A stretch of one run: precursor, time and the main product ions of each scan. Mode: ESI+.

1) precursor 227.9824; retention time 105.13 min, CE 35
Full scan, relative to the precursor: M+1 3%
186.853 100
207.295 6
216.121 2

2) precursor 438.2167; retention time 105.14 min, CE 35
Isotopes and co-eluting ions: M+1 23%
420.310 100
397.034 35
284.279 31
417.489 20
402.128 17
424.969 8
418.269 7
394.966 6
428.968 5
392.367 5
429.701 4
354.171 4
415.956 3
433.455 3
410.722 3
297.204 3
377.111 2
394.355 2
324.214 2
368.093 1
397.768 1
412.731 1

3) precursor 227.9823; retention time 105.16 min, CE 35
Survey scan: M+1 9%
186.926 100
207.362 11
215.972 2
200.105 1

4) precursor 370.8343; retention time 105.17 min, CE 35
329.826 100
347.688 26
349.778 2

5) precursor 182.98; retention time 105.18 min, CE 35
141.827 100
164.990 8
146.841 4

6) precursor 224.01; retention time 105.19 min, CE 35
182.865 100
200.869 5

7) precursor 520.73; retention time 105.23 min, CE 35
479.793 100
497.343 7
500.021 7
476.806 2
506.329 1
494.681 1
509.401 1
502.321 1
490.732 1
496.601 1

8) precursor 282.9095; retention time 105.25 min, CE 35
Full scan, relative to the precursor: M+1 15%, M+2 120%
241.910 100
262.050 11
265.284 10
199.899 8
247.214 7
235.900 5
237.076 4
173.968 3
200.953 2
263.016 2
217.802 2
266.286 2
269.205 2
264.307 1

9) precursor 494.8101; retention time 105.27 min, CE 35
453.953 100
453.314 25
470.961 9
480.311 5
473.711 3
476.970 3
474.338 2
481.255 2
448.817 2
467.039 2
461.199 2
420.796 2
475.116 2
436.191 2
469.249 2
450.755 2
490.066 2

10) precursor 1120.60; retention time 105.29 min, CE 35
991.944 100
350.721 89
910.369 51
623.045 25

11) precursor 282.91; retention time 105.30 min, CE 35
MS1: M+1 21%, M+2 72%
241.881 100
265.110 11
262.042 8
236.997 6
199.864 6
235.832 5
247.127 5
259.720 5
270.991 3
200.930 3
173.916 3
266.143 3
262.825 2
267.086 2
254.239 1

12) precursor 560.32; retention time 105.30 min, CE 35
539.088 100
546.857 98
539.754 94
546.134 83
519.682 79
532.518 79
398.088 77
524.010 69
548.665 65
522.668 52
537.314 40
550.856 40
536.382 38
541.703 32
558.684 25
538.043 22
534.951 22
501.493 20
466.705 16
543.360 16
526.158 15
470.712 13

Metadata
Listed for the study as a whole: food metagenome, blank sample
MS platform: LTQ-FT (Thermo Fisher Scientific)
Sample: food: Pork hum; organism: food metagenome
Project: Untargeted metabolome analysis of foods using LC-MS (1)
